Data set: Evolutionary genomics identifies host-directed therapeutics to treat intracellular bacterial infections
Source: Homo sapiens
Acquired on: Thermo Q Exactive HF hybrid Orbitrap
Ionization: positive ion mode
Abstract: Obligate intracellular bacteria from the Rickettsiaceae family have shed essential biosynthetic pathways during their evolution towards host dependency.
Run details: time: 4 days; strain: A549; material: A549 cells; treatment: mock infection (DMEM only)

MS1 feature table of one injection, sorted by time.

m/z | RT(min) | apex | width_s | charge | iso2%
647.6173 | 7.76 | 1.2e6 | 5 | - | -
1320.2436 | 7.76 | 8.6e5 | 5 | 1 | -
749.7499 | 7.77 | 1.1e7 | 6 | 1 | -
721.7180 | 7.77 | 2.3e6 | 6 | 1 | -
1296.2520 | 7.77 | 1.1e6 | 4 | 1 | 52
301.7936 | 7.78 | 1.1e6 | 6 | - | -
612.6086 | 7.78 | 9.9e5 | 6 | 1 | -
694.6899 | 7.78 | 8.8e5 | 5 | - | -
878.6631 | 7.79 | 3.0e6 | 6 | 1 | 24
672.6175 | 7.79 | 2.8e6 | 5 | 1 | -
1319.2473 | 7.79 | 2.2e6 | 5 | - | -
1482.3021 | 7.79 | 1.7e6 | 5 | 1 | 55
829.6855 | 7.79 | 1.5e6 | 3 | - | -
751.7583 | 7.79 | 1.5e6 | 6 | 1 | -
802.6327 | 7.80 | 1.1e7 | 7 | 1 | 15
794.6870 | 7.80 | 6.4e6 | 6 | 1 | 17
624.6196 | 7.80 | 3.3e6 | 6 | - | -
854.6594 | 7.80 | 2.7e6 | 7 | 1 | 11
264.2685 | 7.80 | 2.6e6 | 6 | 1 | -
537.5361 | 7.80 | 1.8e6 | 57 | - | -
686.5827 | 7.80 | 1.2e6 | 5 | 1 | -
1292.2171 | 7.80 | 1.1e6 | 4 | 1 | 43
1461.3237 | 7.80 | 8.7e5 | 4 | 1 | -
605.6065 | 7.81 | 4.9e6 | 5 | - | -
836.6878 | 7.81 | 2.3e6 | 7 | - | -
1076.7898 | 7.81 | 1.2e6 | 7 | - | -
604.6031 | 7.83 | 1.1e7 | 6 | - | -
652.6238 | 7.83 | 6.6e6 | 5 | 1 | 23
634.6136 | 7.83 | 3.1e6 | 9 | 1 | -
723.7338 | 7.83 | 2.7e6 | 6 | 1 | 14
636.6289 | 7.83 | 2.1e6 | 5 | 1 | -
854.7006 | 7.83 | 1.1e7 | 7 | 1 | -
852.6482 | 7.83 | 1.0e7 | 5 | 1 | -
606.6189 | 7.83 | 8.7e6 | 5 | 1 | 11
644.5958 | 7.83 | 7.2e6 | 5 | 1 | 11
719.7392 | 7.83 | 5.6e6 | 5 | 1 | 12
733.7548 | 7.83 | 3.5e6 | 6 | 1 | -
709.7184 | 7.83 | 3.0e6 | 6 | 1 | 16
858.6935 | 7.83 | 2.6e6 | 12 | 1 | -
680.6667 | 7.83 | 1.7e6 | 6 | 1 | -
913.8177 | 7.83 | 8.5e5 | 6 | 1 | -
828.6856 | 7.84 | 9.4e6 | 7 | - | -
674.6076 | 7.84 | 2.2e6 | 7 | 1 | -
690.6873 | 7.85 | 1.5e6 | 5 | 1 | -
674.6450 | 7.86 | 7.6e6 | 6 | 1 | 10
880.7160 | 7.86 | 3.3e6 | 6 | 1 | -
656.6342 | 7.86 | 2.1e6 | 6 | 1 | -
693.7232 | 7.86 | 1.9e6 | 5 | 1 | 17
707.7373 | 7.86 | 1.5e6 | 5 | 1 | -
923.7300 | 7.86 | 1.5e6 | 8 | 1 | -
696.6268 | 7.86 | 2.7e6 | 5 | 1 | 13
1102.8055 | 7.86 | 1.1e6 | 8 | 1 | 32
851.7003 | 7.87 | 2.7e6 | 5 | - | -
761.7497 | 7.87 | 1.1e6 | 5 | 1 | 19
775.7657 | 7.87 | 1.0e6 | 5 | 1 | 18
884.7102 | 7.88 | 4.5e6 | 7 | 1 | 17
732.6983 | 7.88 | 8.6e5 | 4 | 1 | -
824.6922 | 7.90 | 1.3e6 | 9 | 1 | -
624.6418 | 7.92 | 9.0e5 | 10 | - | -
804.6841 | 7.92 | 9.6e6 | 6 | 1 | 15
824.6155 | 7.93 | 1.2e6 | 6 | 1 | 14
856.7154 | 7.95 | 9.8e6 | 7 | 1 | 10
842.7084 | 7.95 | 5.0e6 | 5 | 1 | 17
864.6901 | 7.95 | 3.3e6 | 5 | 1 | 16
859.7309 | 7.95 | 1.5e6 | 5 | 1 | -
718.6347 | 7.95 | 1.2e6 | 11 | 1 | -
633.5823 | 7.96 | 1.8e6 | 5 | 1 | 12
852.6881 | 7.96 | 1.6e6 | 12 | 1 | -
655.5640 | 7.97 | 3.3e6 | 5 | 1 | 11
650.6085 | 7.97 | 3.2e6 | 5 | 1 | -
882.7309 | 7.97 | 2.0e6 | 7 | 1 | -
836.6948 | 8.01 | 9.2e5 | 6 | 1 | -
651.6481 | 8.02 | 1.2e6 | 6 | 1 | -
692.6194 | 8.03 | 5.8e6 | 5 | 1 | 13
697.5749 | 8.03 | 4.2e6 | 5 | 1 | 13
814.7143 | 8.03 | 1.0e6 | 6 | - | -
624.6305 | 8.04 | 1.5e6 | 5 | 1 | 11
922.7264 | 8.05 | 2.4e6 | 7 | 1 | -
800.6894 | 8.06 | 1.2e6 | 7 | - | -
670.6114 | 8.06 | 4.6e6 | 6 | 1 | -
630.6188 | 8.06 | 3.1e6 | 6 | 1 | -
735.7344 | 8.07 | 2.1e6 | 6 | 1 | -
706.6825 | 8.07 | 1.5e6 | 6 | 1 | -
808.6200 | 8.07 | 9.1e5 | 6 | 1 | -
786.6377 | 8.08 | 4.4e6 | 7 | 1 | -
749.7499 | 8.08 | 2.5e6 | 6 | 1 | -
684.6270 | 8.09 | 1.9e6 | 5 | 1 | 14
812.6537 | 8.09 | 1.9e6 | 8 | 1 | -
744.6508 | 8.09 | 1.0e6 | 6 | - | -
662.6451 | 8.10 | 5.4e6 | 5 | 1 | 13
849.6989 | 8.10 | 1.4e6 | 6 | - | -
896.7085 | 8.10 | 1.3e6 | 7 | - | -
692.6558 | 8.11 | 1.4e6 | 5 | 1 | -
763.7654 | 8.11 | 9.9e5 | 5 | 1 | -
644.6345 | 8.12 | 1.7e6 | 5 | - | -
816.6478 | 8.12 | 1.3e6 | 11 | 1 | 18
1028.7894 | 8.12 | 1.2e6 | 9 | 1 | 27
669.6549 | 8.12 | 9.8e5 | 7 | 1 | -
658.6113 | 8.12 | 5.1e6 | 6 | 1 | -
826.7134 | 8.12 | 4.1e6 | 5 | 1 | 17
848.6978 | 8.12 | 3.2e6 | 8 | - | -
690.6291 | 8.12 | 1.6e6 | 6 | - | -
767.7602 | 8.13 | 2.7e6 | 6 | 1 | 20
676.6242 | 8.13 | 9.6e5 | 6 | 1 | -
618.6187 | 8.14 | 6.4e6 | 6 | 1 | -
737.7495 | 8.14 | 2.6e6 | 6 | 1 | 13
723.7337 | 8.14 | 2.6e6 | 6 | 1 | -
694.6836 | 8.14 | 2.2e6 | 5 | 1 | 14
1324.2439 | 8.14 | 1.3e6 | 4 | 1 | 45
724.6932 | 8.14 | 1.3e6 | 6 | 1 | -
902.6848 | 8.14 | 1.1e6 | 5 | 1 | -
753.7446 | 8.15 | 2.1e6 | 6 | 1 | -
1354.2548 | 8.15 | 1.6e6 | 5 | 1 | 54
646.6496 | 8.15 | 1.2e6 | 6 | 1 | -
846.6953 | 8.15 | 1.1e7 | 5 | 1 | -
620.6342 | 8.17 | 3.6e6 | 6 | 1 | 10
707.7390 | 8.17 | 1.1e6 | 6 | 1 | 13
924.7418 | 8.18 | 4.0e6 | 10 | 1 | 23
956.7796 | 8.18 | 1.4e6 | 5 | 1 | 21
868.6760 | 8.18 | 9.1e5 | 6 | 1 | -
920.7082 | 8.18 | 4.3e6 | 6 | 1 | -
865.7142 | 8.18 | 3.7e6 | 5 | 1 | 16
894.6920 | 8.18 | 2.1e6 | 12 | - | -
788.6516 | 8.18 | 1.2e6 | 9 | 1 | 17
895.6954 | 8.21 | 1.3e6 | 12 | - | -
1188.1076 | 8.25 | 3.5e6 | 5 | 1 | 37
583.5665 | 8.26 | 2.0e6 | 4 | 1 | 8
923.7293 | 8.26 | 9.0e5 | 7 | - | -
856.7239 | 8.26 | 4.8e6 | 6 | 1 | 19
878.7058 | 8.26 | 3.3e6 | 6 | 1 | 15
838.7122 | 8.26 | 8.8e5 | 6 | 1 | -
605.5485 | 8.27 | 6.7e6 | 5 | 1 | 10
854.6636 | 8.27 | 1.2e6 | 6 | 1 | -
632.5677 | 8.28 | 9.9e5 | 8 | 1 | -
459.3544 | 8.28 | 8.8e5 | 60 | 1 | -
1214.1233 | 8.29 | 1.6e6 | 5 | 1 | 36
609.5821 | 8.29 | 8.9e5 | 7 | 1 | -
631.5642 | 8.30 | 2.3e6 | 7 | - | -
673.5750 | 8.30 | 2.0e6 | 7 | - | -
668.6192 | 8.30 | 1.5e6 | 8 | 1 | 12
674.5784 | 8.32 | 8.9e5 | 7 | 1 | -
699.5906 | 8.34 | 3.5e6 | 6 | 1 | 12
856.6790 | 8.35 | 3.8e6 | 7 | 1 | 19
694.6350 | 8.36 | 4.2e6 | 7 | 1 | 13
725.6059 | 8.37 | 1.3e6 | 7 | 1 | 14
734.7139 | 8.38 | 1.3e6 | 5 | 1 | 13
657.5802 | 8.38 | 9.4e5 | 6 | 1 | -
852.6458 | 8.38 | 1.7e6 | 6 | 1 | -
698.6427 | 8.39 | 6.8e6 | 6 | 1 | 13
763.7651 | 8.39 | 2.6e6 | 5 | 1 | 20
630.6174 | 8.39 | 8.9e5 | 6 | 1 | -
658.6498 | 8.40 | 5.3e6 | 5 | 1 | -
777.7811 | 8.40 | 3.1e6 | 5 | 1 | 18
862.7109 | 8.40 | 3.1e6 | 6 | 1 | 16
720.6507 | 8.40 | 2.9e6 | 8 | 1 | 18
709.7530 | 8.40 | 1.6e6 | 5 | 1 | 14
662.6448 | 8.40 | 1.2e6 | 9 | 1 | -
608.6345 | 8.40 | 8.2e6 | 5 | 1 | 8
856.7170 | 8.41 | 5.2e6 | 6 | 1 | -
840.7291 | 8.41 | 4.9e6 | 5 | 1 | 20
695.7393 | 8.41 | 1.9e6 | 5 | 1 | 15
1348.2807 | 8.41 | 1.5e6 | 4 | 1 | 29
962.7577 | 8.41 | 1.0e6 | 6 | 1 | 29
880.6783 | 8.42 | 1.8e6 | 5 | 1 | 21
882.7319 | 8.43 | 4.7e6 | 7 | 1 | -
264.2685 | 8.44 | 1.8e6 | 6 | - | -
747.7704 | 8.44 | 1.3e6 | 6 | 1 | -
723.7333 | 8.44 | 2.9e6 | 5 | 1 | -
761.7862 | 8.44 | 1.2e6 | 5 | 1 | -
1322.2650 | 8.45 | 6.3e6 | 5 | 1 | 45
660.6654 | 8.45 | 4.4e6 | 6 | 1 | -
1300.2828 | 8.45 | 2.1e6 | 5 | 1 | 47
694.6825 | 8.45 | 1.6e6 | 5 | - | -
688.6007 | 8.45 | 1.6e6 | 6 | 1 | -
912.7411 | 8.45 | 1.4e6 | 6 | 1 | 23
708.6982 | 8.46 | 5.5e6 | 6 | 1 | -
695.7030 | 8.46 | 2.0e6 | 5 | 1 | 14
680.6552 | 8.46 | 1.9e6 | 5 | 1 | -
614.6241 | 8.46 | 1.1e6 | 5 | 1 | -
860.7066 | 8.46 | 1.1e6 | 5 | 1 | -
771.7192 | 8.46 | 9.1e5 | 6 | 1 | -
859.7361 | 8.47 | 2.6e6 | 7 | - | -
887.7280 | 8.47 | 1.1e6 | 7 | - | -
735.7706 | 8.48 | 5.7e6 | 11 | 1 | -
656.6319 | 8.48 | 2.4e6 | 12 | 1 | -
721.7548 | 8.49 | 7.1e6 | 11 | 1 | 12
1030.8058 | 8.49 | 1.1e6 | 8 | 1 | 30
858.7311 | 8.50 | 4.0e6 | 8 | - | -
884.7465 | 8.50 | 2.6e6 | 8 | 1 | -
886.7224 | 8.50 | 1.7e6 | 7 | - | -
692.7034 | 8.50 | 1.5e6 | 6 | 1 | -
800.7169 | 8.52 | 2.0e6 | 5 | 1 | -
786.7011 | 8.52 | 2.0e6 | 5 | 1 | 16
832.7159 | 8.52 | 1.4e6 | 6 | 1 | -
699.5961 | 8.53 | 2.6e6 | 6 | 1 | 13
721.5789 | 8.54 | 1.0e6 | 5 | 1 | 12
1056.8218 | 8.55 | 8.9e5 | 10 | 1 | -
814.6689 | 8.62 | 1.2e6 | 6 | 1 | 14
652.6612 | 8.66 | 1.8e6 | 6 | 1 | 10
622.6504 | 8.71 | 3.0e6 | 5 | 1 | -
812.6554 | 8.71 | 2.5e6 | 5 | 1 | -
709.7546 | 8.71 | 9.6e5 | 5 | 1 | -
926.7579 | 8.74 | 4.3e6 | 7 | 1 | 18
686.6427 | 8.74 | 3.3e6 | 6 | 1 | 13
874.7266 | 8.74 | 9.1e6 | 6 | 1 | 17
751.7652 | 8.75 | 1.7e6 | 5 | 1 | 16
765.7811 | 8.75 | 1.6e6 | 5 | 1 | 15
722.7141 | 8.75 | 1.2e6 | 5 | 1 | 13
664.6608 | 8.76 | 9.0e6 | 5 | 1 | 10
646.6501 | 8.76 | 2.6e6 | 5 | 1 | -
1336.9294 | 8.76 | 1.4e6 | 6 | 1 | 36
694.6713 | 8.76 | 1.4e6 | 5 | 1 | 16
648.6655 | 8.77 | 1.5e6 | 5 | 1 | 11
922.7238 | 8.77 | 1.4e6 | 6 | 1 | -
1362.9450 | 8.78 | 6.1e6 | 7 | 1 | 37
1367.8995 | 8.78 | 1.8e6 | 8 | - | -
1368.9033 | 8.81 | 1.5e6 | 8 | 1 | 17
967.8215 | 8.83 | 1.3e6 | 6 | 1 | 26
1388.9606 | 8.87 | 5.3e6 | 7 | - | -
701.6059 | 8.87 | 1.5e6 | 7 | 1 | 13
838.6925 | 8.87 | 1.2e6 | 9 | 1 | -
696.6505 | 8.88 | 2.0e6 | 7 | 1 | -
1389.9640 | 8.89 | 4.2e6 | 7 | 1 | 15
1393.9148 | 8.89 | 1.5e6 | 8 | 1 | -
722.6662 | 8.92 | 7.5e6 | 5 | 1 | 14
806.7599 | 8.92 | 1.0e6 | 6 | 1 | 17
727.6213 | 8.92 | 3.6e6 | 6 | 1 | -
788.6762 | 8.92 | 9.6e5 | 16 | 1 | -
748.6819 | 8.94 | 2.7e6 | 6 | 1 | 27
753.6371 | 8.94 | 1.1e6 | 6 | 1 | 16
858.6944 | 8.95 | 3.0e6 | 6 | 1 | 18
884.7471 | 8.95 | 2.4e6 | 8 | 1 | -
1415.9791 | 8.95 | 2.4e6 | 9 | - | -
864.7084 | 8.95 | 1.8e6 | 10 | 1 | -
662.6812 | 8.97 | 2.2e6 | 11 | 1 | 16
1414.9754 | 8.98 | 2.7e6 | 9 | - | -
723.7705 | 9.00 | 6.9e6 | 5 | 1 | 14
737.7861 | 9.00 | 6.2e6 | 5 | 1 | 14
658.6478 | 9.00 | 2.5e6 | 5 | 1 | -
694.7189 | 9.00 | 1.6e6 | 6 | 1 | 10
1376.9605 | 9.03 | 9.5e5 | 8 | 1 | 42
700.6583 | 9.04 | 3.2e6 | 5 | 1 | 13
660.6658 | 9.04 | 2.2e6 | 6 | 1 | -
779.7968 | 9.04 | 1.5e6 | 6 | 1 | 17
886.7607 | 9.04 | 1.3e6 | 13 | 1 | -
678.6764 | 9.04 | 8.5e6 | 6 | 1 | 11
765.7804 | 9.04 | 1.3e6 | 5 | 1 | -
860.7450 | 9.08 | 1.0e6 | 6 | 1 | -
882.7333 | 9.13 | 5.1e6 | 6 | 1 | -
769.6317 | 9.13 | 1.6e6 | 8 | 1 | 13
738.6608 | 9.16 | 2.9e6 | 10 | 1 | 14
1338.9446 | 9.16 | 1.2e6 | 6 | 1 | 39
1347.9334 | 9.18 | 2.2e6 | 5 | 1 | 39
814.6915 | 9.18 | 1.8e6 | 10 | 1 | -
984.7993 | 9.18 | 1.4e6 | 5 | 1 | -
1369.9133 | 9.19 | 3.0e6 | 6 | 1 | 33
848.7698 | 9.19 | 2.9e6 | 11 | 1 | -
890.7232 | 9.19 | 2.5e6 | 9 | - | -
820.7369 | 9.19 | 1.2e6 | 10 | 1 | -
1428.9897 | 9.19 | 1.2e6 | 6 | 1 | -
1417.9079 | 9.19 | 1.2e6 | 5 | 1 | -
1034.8152 | 9.19 | 1.0e6 | 5 | 1 | -
966.7544 | 9.19 | 6.0e6 | 5 | 1 | 28
793.7062 | 9.19 | 1.4e6 | 14 | - | -
1396.9331 | 9.20 | 9.7e6 | 7 | - | -
1440.9899 | 9.20 | 6.0e6 | 7 | 1 | -
834.7548 | 9.20 | 2.7e6 | 9 | 1 | 27
736.6815 | 9.20 | 1.2e6 | 5 | 1 | -
1373.9487 | 9.21 | 9.1e6 | 7 | 1 | 37
547.4722 | 9.21 | 2.7e6 | 7 | 1 | -
891.7266 | 9.22 | 1.5e6 | 9 | - | -
1475.0693 | 9.22 | 8.8e5 | 7 | 1 | 44
347.7365 | 9.22 | 8.4e5 | 7 | 2 | -
1395.9285 | 9.22 | 1.1e7 | 7 | - | -
1397.9371 | 9.22 | 4.3e6 | 7 | 1 | -
890.7800 | 9.23 | 1.1e6 | 15 | - | -
992.7660 | 9.23 | 9.7e5 | 6 | 1 | -
846.7541 | 9.24 | 1.4e6 | 13 | 1 | -
860.7711 | 9.25 | 4.0e6 | 11 | 1 | 24
831.7195 | 9.25 | 1.6e6 | 10 | - | -
301.7871 | 9.25 | 9.6e5 | 4 | - | -
902.7574 | 9.25 | 8.0e6 | 6 | 1 | 16
575.5035 | 9.25 | 2.4e6 | 11 | 1 | -
954.7886 | 9.25 | 2.3e6 | 7 | 1 | 17
866.7796 | 9.25 | 1.5e6 | 6 | 1 | 18
916.7392 | 9.26 | 2.7e6 | 9 | 1 | -
819.7240 | 9.26 | 1.8e6 | 19 | - | -
874.7864 | 9.27 | 3.4e6 | 15 | 1 | -
650.6810 | 9.27 | 2.1e6 | 5 | 1 | -
892.7954 | 9.27 | 1.8e6 | 13 | 1 | -
918.8100 | 9.27 | 1.0e6 | 16 | 1 | -
1401.9705 | 9.28 | 2.4e6 | 7 | - | -
1399.9641 | 9.28 | 6.3e6 | 7 | - | -
1467.0061 | 9.28 | 3.0e6 | 9 | 1 | -
301.7965 | 9.28 | 1.1e6 | 6 | - | -
1421.9427 | 9.31 | 7.3e6 | 7 | 1 | 42
928.7729 | 9.31 | 6.0e6 | 7 | 1 | 17
969.8355 | 9.31 | 5.1e6 | 5 | 1 | 24
1400.9678 | 9.31 | 4.8e6 | 7 | - | -
795.6477 | 9.31 | 1.2e6 | 20 | 1 | -
573.4881 | 9.31 | 1.0e6 | 9 | 1 | -
1402.9738 | 9.31 | 9.9e5 | 19 | - | -
942.7556 | 9.31 | 2.0e6 | 13 | - | -
752.6760 | 9.32 | 9.2e5 | 9 | 1 | -
840.7076 | 9.34 | 8.5e6 | 5 | 1 | -
886.7873 | 9.34 | 2.2e6 | 15 | - | -
943.7587 | 9.34 | 1.5e6 | 13 | - | -
995.8517 | 9.34 | 1.1e6 | 6 | 1 | 31
910.7878 | 9.34 | 9.3e5 | 7 | 1 | -
817.7111 | 9.34 | 1.0e7 | 21 | - | -
897.7151 | 9.34 | 1.8e6 | 4 | 1 | -
924.8012 | 9.35 | 1.2e6 | 5 | 1 | -
887.7904 | 9.36 | 1.4e6 | 15 | - | -
896.7125 | 9.37 | 3.0e6 | 5 | - | -
852.8017 | 9.37 | 8.5e5 | 6 | - | -
1447.9584 | 9.38 | 3.1e6 | 7 | 1 | 43
1425.9791 | 9.38 | 2.3e6 | 7 | 1 | 42
950.8174 | 9.40 | 3.4e6 | 8 | 1 | 24
1378.9755 | 9.40 | 2.9e6 | 7 | 1 | 38
936.8024 | 9.40 | 2.7e6 | 9 | 1 | 22
872.6821 | 9.40 | 1.3e6 | 8 | - | -
907.7545 | 9.40 | 1.3e6 | 10 | - | -
724.6815 | 9.40 | 3.7e6 | 11 | 1 | 15
922.7839 | 9.42 | 1.6e6 | 9 | - | -
1409.9430 | 9.42 | 1.5e6 | 7 | 1 | 41
1387.9650 | 9.42 | 1.2e6 | 9 | 1 | 41
881.7310 | 9.42 | 1.1e6 | 6 | - | -
900.8028 | 9.43 | 2.4e6 | 17 | 1 | -
778.6922 | 9.43 | 2.4e6 | 11 | 1 | -
871.6787 | 9.43 | 2.2e6 | 8 | - | -
1493.0223 | 9.43 | 1.2e6 | 13 | 1 | -
822.6670 | 9.43 | 8.8e5 | 14 | - | -
750.6974 | 9.44 | 8.5e6 | 6 | 1 | 15
962.8177 | 9.44 | 3.0e6 | 10 | 1 | -
921.7733 | 9.44 | 2.0e6 | 7 | - | -
755.6523 | 9.44 | 1.3e6 | 5 | 1 | -
1473.9735 | 9.45 | 9.5e5 | 8 | 1 | -
976.8334 | 9.47 | 4.4e6 | 10 | 1 | 27
897.6942 | 9.47 | 3.6e6 | 7 | 1 | 22
821.6633 | 9.47 | 1.5e6 | 13 | - | -
949.8053 | 9.47 | 9.4e5 | 10 | - | -
1469.0216 | 9.50 | 6.9e6 | 16 | - | -
847.6785 | 9.50 | 1.4e6 | 6 | 1 | 16
923.7088 | 9.50 | 1.0e6 | 4 | 1 | -
666.6876 | 9.50 | 9.4e5 | 48 | - | -
1431.0065 | 9.51 | 8.1e6 | 5 | 1 | 42
895.7422 | 9.52 | 5.6e6 | 6 | 1 | 11
1495.0355 | 9.52 | 2.6e6 | 5 | 1 | -
938.7841 | 9.52 | 1.5e6 | 5 | - | -
953.8029 | 9.52 | 1.1e6 | 5 | - | -
984.7640 | 9.52 | 1.1e6 | 5 | 1 | -
907.7254 | 9.53 | 4.2e6 | 6 | - | -
1366.9751 | 9.53 | 3.5e6 | 7 | 1 | 37
805.7111 | 9.53 | 2.2e6 | 16 | - | -
901.6476 | 9.53 | 2.0e6 | 5 | 1 | -
455.3154 | 9.53 | 8.6e5 | 5 | - | -
923.7576 | 9.53 | 3.1e6 | 6 | 1 | 11
220.1750 | 9.53 | 3.0e6 | 5 | 2 | -
220.4258 | 9.53 | 2.0e6 | 5 | - | -
535.3784 | 9.53 | 1.6e6 | 5 | 1 | -
886.7616 | 9.53 | 1.4e6 | 5 | 1 | -
467.3159 | 9.53 | 1.4e6 | 5 | 1 | -
766.5814 | 9.53 | 1.0e6 | 126 | - | -
399.2528 | 9.53 | 1.0e6 | 5 | - | -
671.5033 | 9.53 | 1.0e6 | 4 | 1 | -
781.6133 | 9.53 | 9.1e5 | 5 | 1 | -
577.4254 | 9.53 | 9.0e5 | 5 | - | -
645.4878 | 9.53 | 8.8e5 | 6 | - | -
936.7805 | 9.54 | 6.2e6 | 6 | 1 | -
220.1820 | 9.54 | 2.8e6 | 5 | 2 | -
220.4327 | 9.54 | 1.8e6 | 5 | - | -
603.4414 | 9.54 | 1.5e6 | 5 | 1 | -
880.2138 | 9.54 | 1.1e6 | 5 | - | -
892.7946 | 9.54 | 9.9e5 | 14 | 1 | -
713.5511 | 9.54 | 9.7e5 | 5 | 1 | -
509.3628 | 9.54 | 9.0e5 | 4 | - | -
879.2116 | 9.55 | 8.9e5 | 3 | - | -
237.1121 | 9.56 | 1.3e6 | 5 | - | -
921.7427 | 9.56 | 8.3e6 | 5 | 1 | -
1396.0019 | 9.56 | 4.6e6 | 7 | 1 | -
1375.9632 | 9.56 | 4.3e6 | 7 | 1 | 38
1457.0204 | 9.56 | 2.2e6 | 8 | 1 | -
882.2073 | 9.56 | 1.7e6 | 4 | 1 | -
1399.9542 | 9.56 | 1.3e6 | 7 | - | -
912.8047 | 9.57 | 2.1e6 | 9 | - | -
664.6968 | 9.57 | 1.9e6 | 5 | - | -
920.8254 | 9.57 | 1.3e6 | 8 | 1 | -
810.7541 | 9.57 | 8.8e5 | 4 | 1 | -
988.8329 | 9.58 | 1.8e6 | 9 | - | -
926.8172 | 9.58 | 1.8e6 | 15 | 1 | -
740.6765 | 9.59 | 6.5e6 | 5 | 1 | 14
1470.0256 | 9.59 | 6.3e6 | 16 | - | -
804.7079 | 9.59 | 3.7e6 | 17 | - | -
888.7747 | 9.59 | 2.0e6 | 4 | 1 | -
898.7816 | 9.59 | 1.1e6 | 14 | 1 | -
824.7673 | 9.59 | 9.9e5 | 6 | 1 | -
1397.9449 | 9.59 | 2.8e6 | 7 | 1 | -
913.8074 | 9.59 | 1.7e6 | 8 | - | -
1002.8492 | 9.59 | 1.6e6 | 13 | 1 | -
354.9949 | 9.59 | 1.5e6 | 7 | 2 | -
